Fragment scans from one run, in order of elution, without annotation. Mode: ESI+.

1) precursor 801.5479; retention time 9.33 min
++++ [over 50%]:
801.5469
+++ [20 to 50%]:
168.1080; 147.1014; 124.0817; 117.0915; 102.0685
++ [5 to 20%]:
800.0461; 799.2650; 737.5027; 670.4752; 496.3364; 447.2978; 438.2872; 400.7554; 380.2662; 291.2245; 233.1747; 232.1273; 221.1390; 207.7925; 205.1428; 202.1045; 201.1284; 195.1116; 193.1085; 188.1036; 186.1277; 186.1075; 177.1162; 175.1367; 166.0931; 146.0957; 133.0873; 115.0777; 101.0629; 89.0602

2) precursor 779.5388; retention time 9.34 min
++++ [over 50%]:
779.5371
++ [5 to 20%]:
777.7729; 777.5188; 777.2612; 737.5078; 679.4669; 621.4180; 563.3830; 505.3351; 447.2961; 429.2865; 380.2476; 371.2446; 219.1592; 190.1226; 177.1178; 175.1350; 168.1069; 166.0902; 161.1173; 146.0938; 133.0872; 131.0721; 124.0823; 117.0917; 103.0779; 102.0691
+ [up to 5%]:
445.2795; 438.2905; 244.1658; 234.1818; 212.1334; 207.7868; 179.1165; 116.0838; 89.0639

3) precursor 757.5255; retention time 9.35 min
++++ [over 50%]:
757.5229
+++ [20 to 50%]:
146.0959; 117.0921; 102.0690
++ [5 to 20%]:
755.9974; 755.5015; 738.5162; 737.5067; 679.4637; 621.4167; 563.3807; 506.3506; 505.3387; 447.2991; 429.2827; 389.2560; 380.2515; 322.7163; 244.1709; 234.1798; 233.1760; 215.1481; 212.1367; 208.1227; 207.7889; 193.1158; 190.1228; 186.1267; 183.1113; 177.1131; 175.1339; 168.1080; 164.0959; 149.0882; 133.0890; 124.0817

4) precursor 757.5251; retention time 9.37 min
++++ [over 50%]:
757.5237
++ [5 to 20%]:
563.3804; 467.3130; 447.2947; 429.2875; 233.1771; 186.1259; 177.1159; 175.1352; 168.1080; 146.0947; 133.0884; 124.0811; 117.0929
+ [up to 5%]:
755.2448; 737.5038; 680.4751; 679.4723; 621.4239; 564.3860; 554.3742; 525.3522; 505.3345; 409.2711; 389.2560; 371.2353; 221.1416; 215.1470; 193.1137; 190.1236; 176.1391; 164.0993; 157.1086; 149.0874; 115.0756; 102.0690

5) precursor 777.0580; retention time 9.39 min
++++ [over 50%]:
505.3401; 447.2971; 438.2896; 146.0957; 124.0836; 117.0937
+++ [20 to 50%]:
679.4684; 621.4287; 554.8821; 525.3549; 496.3409; 467.8081; 467.3101; 438.7895; 409.2678; 389.2508; 387.2421; 380.2502; 351.7304; 331.2140; 233.1772; 210.1189; 208.1398; 207.7941; 193.1167; 190.1240; 186.1218; 175.1355; 168.1102; 161.1181; 144.0770; 143.0717; 133.0899; 115.0774; 103.0770; 102.0688

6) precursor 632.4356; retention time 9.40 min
++++ [over 50%]:
632.4355
++ [5 to 20%]:
157.1249; 146.0955
+ [up to 5%]:
621.4303; 611.4067; 505.3361; 487.3294; 447.3000; 390.2555; 389.2563; 371.2461; 353.2311; 331.2101; 295.1975; 233.1786; 212.1333; 197.1253; 195.1096; 193.1106; 190.1236; 178.1172; 177.1163; 168.1091; 151.0839; 144.0788; 124.0804; 117.0912; 115.0769; 102.0687

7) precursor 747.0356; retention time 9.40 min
++++ [over 50%]:
313.2018; 233.1771; 175.1355; 146.0954; 124.0824; 117.0931
+++ [20 to 50%]:
745.4868; 745.2321; 679.4694; 621.4229; 563.3792; 505.3399; 429.2905; 389.2510; 351.2241; 331.2127; 291.2184; 212.1378; 193.1163; 190.1232; 186.1269; 177.1157; 168.1078; 164.0956; 115.0744; 102.0684
++ [5 to 20%]:
744.9887; 467.3170; 438.2896; 380.2472; 371.2479; 255.1595; 183.1110; 157.0864; 149.0841; 144.0794

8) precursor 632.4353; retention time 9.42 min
++++ [over 50%]:
632.4354
++ [5 to 20%]:
157.1246
+ [up to 5%]:
629.7703; 621.4192; 611.9112; 611.4232; 545.3715; 527.3645; 487.3304; 429.2869; 411.2774; 389.2524; 372.2505; 371.2424; 331.2135; 313.2002; 295.1912; 215.1671; 177.1179; 172.0954; 168.1086; 147.1002; 146.0943; 124.0811; 117.0921; 115.0771; 99.0810

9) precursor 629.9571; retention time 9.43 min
++++ [over 50%]:
157.1244
+++ [20 to 50%]:
628.1491; 611.9099; 353.2308; 215.1652; 158.1286; 146.0952; 124.0825; 115.0780; 99.0822
++ [5 to 20%]:
622.4210; 611.4180; 563.3790; 505.3380; 447.2969; 429.2834; 411.2708; 371.2483; 313.2010; 291.2222; 273.2144; 233.1786; 190.1218; 186.1250; 177.1210; 131.0904; 89.0618

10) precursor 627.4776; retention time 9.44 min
++++ [over 50%]:
157.1242
+++ [20 to 50%]:
624.0453; 429.2894; 273.2113; 177.1173; 124.0834; 117.0937; 115.0747; 99.0825
++ [5 to 20%]:
625.0447; 621.4218; 603.4118; 527.3646; 505.3402; 487.3291; 448.3033; 447.2966; 438.2875; 412.2716; 389.2515; 387.2386; 371.2429; 354.2357; 353.2314; 295.1868; 255.1566; 247.1731; 234.1774; 215.1655; 193.1143; 175.1355; 168.1090; 166.1007; 158.1290; 146.0991; 102.0694

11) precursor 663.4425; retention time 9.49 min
++++ [over 50%]:
621.4193; 563.3760; 193.1105; 188.1067; 175.1371; 168.1069; 146.0960; 144.0775; 133.0876; 124.0820; 117.0915; 102.0682
+++ [20 to 50%]:
622.4231; 564.3812; 554.3780; 505.3366; 496.8397; 496.3348; 467.3089; 447.2955; 409.2660; 389.2466; 322.2008; 313.1971; 244.1660; 221.1406; 217.1256; 207.7907; 190.1205; 186.1256; 177.1139; 166.0904; 157.1052; 149.0868; 115.0764; 80.0558

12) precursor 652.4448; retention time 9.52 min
++++ [over 50%]:
621.4213; 563.3760; 438.2932; 389.2536; 380.2470; 190.1217; 177.1137; 168.1084; 146.0959; 144.0779; 133.0885; 124.0821; 102.0673
+++ [20 to 50%]:
505.3339; 487.3241; 467.3152; 447.2908; 410.2732; 409.7694; 400.2635; 313.2027; 233.1782; 222.7980; 221.1398; 195.1117; 193.1113; 166.0917; 149.0871; 117.0918; 89.0614; 87.0440

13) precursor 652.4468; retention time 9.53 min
++++ [over 50%]:
190.1210; 144.0770; 133.0890; 124.0822; 102.0670
+++ [20 to 50%]:
621.4223; 563.3833; 505.3410; 503.3189; 496.3357; 467.3148; 447.2962; 389.2579; 351.2281; 331.2088; 231.1201; 195.1160; 177.1153; 175.1297; 168.1084; 166.0923; 146.0954; 117.0926; 115.0789
++ [5 to 20%]:
583.3834; 525.8510; 496.8277; 438.2849; 409.2653; 400.7670; 371.7436; 212.1370; 187.1171; 149.0897; 89.0614; 87.0482

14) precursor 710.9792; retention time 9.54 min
++++ [over 50%]:
190.1219; 146.0959; 124.0829; 102.0688
+++ [20 to 50%]:
708.2344; 679.4718; 621.4240; 563.3807; 554.3789; 525.3563; 505.3361; 496.8357; 496.3333; 447.2952; 445.2697; 438.2874; 409.2660; 389.2533; 380.2538; 351.2277; 244.1626; 233.1758; 221.1495; 212.1378; 207.7864; 193.1162; 186.1271; 177.1143; 175.1343; 168.1087; 166.0918; 164.0986; 149.0883; 133.0874; 117.0929; 89.0597

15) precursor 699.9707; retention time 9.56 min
++++ [over 50%]:
679.4635; 190.1221; 168.1069; 146.0953; 124.0818
+++ [20 to 50%]:
680.4676; 622.4254; 621.4179; 563.3787; 554.3740; 525.3480; 505.3385; 496.3279; 467.8141; 447.2943; 429.2821; 409.2685; 389.2504; 371.2430; 233.1765; 215.1474; 212.1351; 208.1203; 207.7884; 193.1145; 188.1083; 177.1143; 164.0955; 149.0860; 144.0791; 133.0862; 117.0928; 102.0694
++ [5 to 20%]:
351.2277; 186.1273; 157.1030

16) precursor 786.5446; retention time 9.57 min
++++ [over 50%]:
786.5429
++ [5 to 20%]:
737.5087; 563.3699; 505.3333; 389.2506; 313.1999; 233.1750; 190.1220; 175.1375; 168.1078; 164.1008; 146.0952; 133.0870; 124.0837; 117.0929
+ [up to 5%]:
732.1478; 583.8955; 525.8588; 487.3358; 467.3109; 438.2838; 429.2838; 409.7703; 291.2198; 273.1803; 247.8333; 232.1322; 221.1398; 215.1508; 193.1127; 177.1124; 129.0899; 115.0779; 102.0667

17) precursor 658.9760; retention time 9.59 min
++++ [over 50%]:
563.3834; 193.1091; 177.1171; 175.1341; 168.1106; 157.1220; 146.0934; 124.0829; 102.0684
+++ [20 to 50%]:
656.2184; 622.4413; 621.4150; 583.3926; 554.3808; 525.3561; 505.3381; 487.8149; 467.8134; 467.3168; 447.3014; 429.2840; 389.2559; 380.2491; 233.1748; 215.1678; 212.1331; 210.1166; 201.1125; 194.1247; 190.1220; 164.0914; 151.0826; 144.0779; 117.0929; 116.0764; 101.0958

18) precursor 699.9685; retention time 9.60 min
++++ [over 50%]:
621.4244; 447.2953; 168.1075; 146.0952; 133.0875; 124.0818; 102.0697
+++ [20 to 50%]:
696.9643; 680.4681; 679.4651; 563.3773; 505.3374; 467.3089; 438.2895; 409.7752; 409.2722; 390.2571; 389.2516; 380.2488; 371.2450; 313.1994; 233.1772; 210.1180; 208.1224; 207.7883; 193.1129; 190.1222; 188.1036; 186.1242; 177.1155; 175.1322; 166.0916; 149.0864; 144.0782; 117.0932; 80.0559

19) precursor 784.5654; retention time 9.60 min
++++ [over 50%]:
233.1773; 175.1333; 146.0952; 124.0817; 117.0932
+++ [20 to 50%]:
737.4960; 679.4583; 545.3696; 467.3089; 445.2725; 389.2566; 371.2468; 313.2005; 291.2198; 273.1872; 234.1823; 219.1453; 193.1144; 190.1207; 186.1261; 177.1150; 168.1079; 115.0756; 102.0666
++ [5 to 20%]:
622.4247; 621.4237; 564.3975; 563.3828; 496.3311; 488.3276; 409.2727; 215.1492; 153.1062; 144.0783; 101.0585; 89.0595

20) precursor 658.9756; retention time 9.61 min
++++ [over 50%]:
157.1239
+++ [20 to 50%]:
429.2854; 313.2027; 273.2095; 233.1763; 215.1693; 177.1146; 175.1360; 168.1089; 146.0975; 124.0816; 102.0667
++ [5 to 20%]:
640.9289; 640.4321; 601.4155; 545.3702; 505.3367; 496.8423; 487.3246; 438.2864; 411.2778; 387.2448; 380.2560; 371.2442; 295.1928; 291.2209; 193.1152; 117.0929; 99.0807

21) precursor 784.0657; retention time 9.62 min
++++ [over 50%]:
186.1246; 175.1352; 117.0925
+++ [20 to 50%]:
554.3847; 545.3687; 429.2831; 409.2701; 389.2518; 331.2120; 254.1484; 233.1774; 232.1270; 177.1149; 146.0952; 124.0822; 118.0942; 115.0781; 103.0758; 102.0673
++ [5 to 20%]:
738.5211; 737.5012; 525.3504; 448.3026; 379.2518; 371.2444; 273.1933; 255.1573; 244.1652; 234.1779; 207.7919; 176.1357; 157.1230; 157.1055; 149.0860

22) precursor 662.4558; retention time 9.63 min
++++ [over 50%]:
662.4559
++ [5 to 20%]:
429.2826; 190.1205; 157.1230; 146.0965; 124.0815; 117.0944; 115.0756; 102.0697; 99.0812
+ [up to 5%]:
660.4492; 660.2394; 659.4332; 640.4380; 621.4166; 545.3712; 505.3360; 487.3230; 467.8036; 467.3092; 371.2423; 353.2344; 351.2297; 215.1639; 177.1144; 168.1064; 158.1265; 157.1029

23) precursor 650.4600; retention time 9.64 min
++++ [over 50%]:
157.1241
+++ [20 to 50%]:
487.3265; 469.3159; 429.2843; 371.2415; 313.1995; 233.1755; 215.1659; 177.1132; 146.0954; 124.0827; 117.0912; 115.0757; 102.0675; 99.0815
++ [5 to 20%]:
621.4330; 603.4044; 585.3962; 563.3841; 545.3666; 525.3517; 496.8267; 488.3296; 409.7705; 409.2672; 389.2471; 380.2392; 331.2081; 295.1868; 255.1565; 193.1140; 190.1223; 175.1339; 168.1084; 158.1276; 149.0851

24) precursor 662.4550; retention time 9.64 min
++++ [over 50%]:
662.4555
++ [5 to 20%]:
505.3326; 371.2441; 157.1228; 146.0939
+ [up to 5%]:
660.9010; 660.4372; 640.9263; 640.4243; 487.3325; 438.2922; 389.2491; 353.2328; 313.1962; 206.1411; 186.1207; 168.1056; 158.1265; 144.0785; 133.0865; 124.0818; 117.0905; 115.0760; 102.0692; 80.0542

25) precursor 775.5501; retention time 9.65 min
++++ [over 50%]:
175.1346; 124.0820; 117.0911
+++ [20 to 50%]:
661.4541; 641.4288; 623.4096; 621.4106; 525.3567; 505.3430; 487.3215; 429.2830; 409.2723; 351.2249; 255.1620; 244.1707; 233.1750; 197.7821; 193.1110; 190.1206; 186.1068; 177.1109; 168.1085; 166.0911; 146.0950; 133.0854; 115.0774; 102.0681; 99.0825
++ [5 to 20%]:
467.3066; 447.2921; 438.3031; 389.2516; 291.2195; 234.1817; 221.1405; 187.1241

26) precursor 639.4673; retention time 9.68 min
++++ [over 50%]:
124.0807; 117.0912
+++ [20 to 50%]:
621.4161; 613.9134; 571.6946; 526.8345; 525.3440; 505.3533; 438.2844; 389.2529; 313.2029; 233.1754; 221.1412; 215.1454; 212.1332; 207.7875; 193.1190; 190.1165; 175.1320; 172.0969; 168.1065; 157.0868; 146.0946; 144.0773; 133.0889; 115.0744; 102.0666; 87.0444
++ [5 to 20%]:
637.3954; 626.0865; 503.3231; 487.3196; 409.2651; 197.7870; 157.1185; 155.0872

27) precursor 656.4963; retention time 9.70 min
++++ [over 50%]:
168.1081; 157.1228; 124.0810; 117.0905
+++ [20 to 50%]:
621.4222; 505.3354; 447.2996; 429.2835; 371.2393; 353.2330; 233.1741; 221.1386; 215.1639; 212.1337; 207.7911; 193.1125; 159.1469; 155.1091; 146.0946; 144.0789; 133.0877; 115.0736; 102.0680
++ [5 to 20%]:
654.4300; 612.9114; 563.3806; 503.3181; 438.2864; 255.1559; 190.1240; 184.1198; 89.0629

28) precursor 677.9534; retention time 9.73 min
++++ [over 50%]:
621.4233; 505.3398; 409.2659; 389.2548; 380.2495; 233.1768; 190.1198; 177.1124; 168.1070; 146.0950; 144.0803; 124.0810; 117.0912; 102.0681
+++ [20 to 50%]:
674.4617; 583.3903; 563.3778; 525.3542; 496.3275; 447.2919; 445.2773; 438.2882; 409.7672; 380.7495; 331.2087; 331.1731; 273.1888; 252.1617; 221.1406; 193.1101; 188.1057; 186.1249; 166.0897; 157.1049; 149.0889; 133.0870

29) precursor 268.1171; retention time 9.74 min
++++ [over 50%]:
101.0614
+++ [20 to 50%]:
186.1144; 172.1002; 87.0444
++ [5 to 20%]:
238.1775; 227.1307; 226.1117; 225.1501; 225.0964; 223.1036; 194.0820; 188.1124; 188.0881; 187.1167; 185.1223; 180.0930; 174.0689; 173.1012; 171.0784; 169.0664; 162.1054; 150.0534; 148.9451; 146.0714; 127.0924; 125.0920; 116.9739; 112.0762; 107.0486; 103.0668; 102.0580; 98.9863; 88.0471
+ [up to 5%]:
179.1816; 126.0904; 120.0843

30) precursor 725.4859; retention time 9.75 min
++++ [over 50%]:
168.1087; 146.0952; 133.0863; 124.0817
+++ [20 to 50%]:
679.4634; 622.4191; 621.4201; 563.3771; 554.3686; 496.3355; 467.3091; 447.2944; 409.2668; 389.2538; 380.2494; 351.2238; 207.7912; 193.1135; 190.1217; 186.1260; 175.1338; 164.0966; 157.1029; 149.0867; 117.0929; 115.0754; 102.0682
++ [5 to 20%]:
680.4670; 525.8554; 438.2907; 375.2029; 244.1702; 233.1762; 215.1463; 199.0969; 177.1156

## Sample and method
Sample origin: Bacillus subtilis with Zea mays
Instrument: maXis
Preparation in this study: Rhizosphere extracted with 80% methanol; maXis QTOF, C18 column, positive mode, 5 µL injection.
Run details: method: C18 column, positive mode, maXis; material: maize rhizosphere; treatment: Bacillus subtilis inoculation; extract: 80% methanol
Dataset: 2015 10 05 BacilliInteractions
Accession: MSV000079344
